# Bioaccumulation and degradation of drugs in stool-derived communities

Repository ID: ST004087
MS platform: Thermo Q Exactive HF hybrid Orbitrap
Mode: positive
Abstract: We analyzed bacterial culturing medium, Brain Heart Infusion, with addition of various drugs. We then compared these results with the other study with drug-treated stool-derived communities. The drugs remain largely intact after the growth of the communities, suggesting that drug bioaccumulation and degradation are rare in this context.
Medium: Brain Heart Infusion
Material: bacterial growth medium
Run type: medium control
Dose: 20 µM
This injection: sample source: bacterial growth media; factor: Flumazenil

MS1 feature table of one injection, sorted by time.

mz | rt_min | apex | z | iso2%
262.074 | 0.40 | 6.7e5 | - | -
529.138 | 0.40 | 5.9e5 | - | -
199.975 | 0.40 | 5.2e5 | - | -
345.264 | 0.41 | 2.7e6 | - | -
229.133 | 0.41 | 1.5e6 | - | -
311.185 | 0.41 | 1.3e6 | - | -
224.113 | 0.41 | 1.1e6 | - | -
207.159 | 0.41 | 1.1e6 | - | -
150.091 | 0.41 | 1.0e6 | - | -
151.075 | 0.41 | 6.3e5 | - | -
148.060 | 0.41 | 4.1e5 | - | -
629.193 | 0.42 | 3.8e6 | - | -
669.133 | 0.42 | 3.7e6 | 1 | 45
217.041 | 0.42 | 2.5e6 | - | -
228.196 | 0.42 | 1.5e6 | - | -
367.118 | 0.42 | 1.3e6 | - | -
117.091 | 0.42 | 9.7e5 | - | -
146.060 | 0.42 | 9.5e5 | - | -
148.076 | 0.42 | 6.1e5 | - | -
116.107 | 0.42 | 4.4e5 | - | -
183.031 | 0.42 | 4.3e5 | - | -
97.065 | 0.42 | 3.4e5 | - | -
168.066 | 0.42 | 3.2e5 | - | -
124.087 | 0.42 | 3.5e6 | - | -
193.170 | 0.42 | 3.4e6 | - | -
110.522 | 0.42 | 3.0e6 | - | -
76.277 | 0.42 | 2.9e6 | - | -
207.186 | 0.42 | 2.5e6 | - | -
138.091 | 0.42 | 2.2e6 | - | -
305.601 | 0.42 | 2.1e6 | - | -
362.163 | 0.42 | 2.1e6 | - | -
76.279 | 0.42 | 1.9e6 | - | -
302.628 | 0.42 | 1.9e6 | - | -
170.117 | 0.42 | 1.6e6 | - | -
124.095 | 0.42 | 1.6e6 | - | -
89.060 | 0.42 | 1.3e6 | - | -
242.284 | 0.42 | 1.3e6 | - | -
112.018 | 0.42 | 1.2e6 | - | -
184.133 | 0.42 | 1.2e6 | - | -
231.095 | 0.42 | 1.2e6 | - | -
130.159 | 0.42 | 1.0e6 | - | -
251.185 | 0.42 | 9.0e5 | - | -
122.072 | 0.42 | 8.9e5 | - | -
98.014 | 0.42 | 7.8e5 | - | -
218.117 | 0.42 | 7.6e5 | - | -
241.097 | 0.42 | 7.5e5 | - | -
219.113 | 0.42 | 6.9e5 | - | -
196.048 | 0.42 | 6.4e5 | - | -
181.993 | 0.42 | 5.9e5 | - | -
177.102 | 0.42 | 5.7e5 | - | -
194.081 | 0.42 | 4.4e5 | - | -
222.112 | 0.42 | 4.1e5 | - | -
176.071 | 0.42 | 3.7e5 | - | -
101.060 | 0.42 | 3.5e5 | - | -
123.100 | 0.42 | 3.2e5 | - | -
590.991 | 0.43 | 3.7e6 | 1 | -
111.020 | 0.43 | 3.4e6 | - | -
213.160 | 0.43 | 3.0e6 | - | -
227.175 | 0.43 | 2.8e6 | - | -
181.133 | 0.43 | 2.7e6 | - | -
326.920 | 0.43 | 2.7e6 | - | -
116.144 | 0.43 | 2.3e6 | - | -
393.121 | 0.43 | 2.3e6 | - | -
290.094 | 0.43 | 1.7e6 | - | -
95.061 | 0.43 | 1.6e6 | - | -
549.964 | 0.43 | 1.6e6 | - | -
120.045 | 0.43 | 1.6e6 | - | -
359.819 | 0.43 | 1.6e6 | - | -
405.824 | 0.43 | 1.5e6 | - | -
368.127 | 0.43 | 1.5e6 | - | -
327.918 | 0.43 | 1.5e6 | - | -
430.200 | 0.43 | 1.5e6 | - | -
285.893 | 0.43 | 1.5e6 | - | -
274.274 | 0.43 | 1.4e6 | - | -
354.112 | 0.43 | 1.4e6 | - | -
227.154 | 0.43 | 1.3e6 | - | -
193.134 | 0.43 | 1.3e6 | - | -
99.014 | 0.43 | 1.2e6 | - | -
342.181 | 0.43 | 1.2e6 | - | -
261.160 | 0.43 | 1.1e6 | - | -
422.347 | 0.43 | 1.1e6 | - | -
317.207 | 0.43 | 1.1e6 | - | -
123.064 | 0.43 | 1.1e6 | - | -
356.254 | 0.43 | 1.0e6 | - | -
230.118 | 0.43 | 1.0e6 | - | -
195.149 | 0.43 | 1.0e6 | - | -
194.118 | 0.43 | 9.9e5 | - | -
505.749 | 0.43 | 9.9e5 | - | -
246.863 | 0.43 | 9.9e5 | - | -
166.123 | 0.43 | 8.8e5 | - | -
311.069 | 0.43 | 8.7e5 | - | -
182.118 | 0.43 | 8.5e5 | - | -
236.128 | 0.43 | 8.1e5 | - | -
267.170 | 0.43 | 7.6e5 | - | -
212.141 | 0.43 | 7.5e5 | - | -
140.071 | 0.43 | 7.4e5 | - | -
190.086 | 0.43 | 7.3e5 | - | -
223.144 | 0.43 | 6.6e5 | - | -
215.118 | 0.43 | 6.5e5 | - | -
191.118 | 0.43 | 6.4e5 | - | -
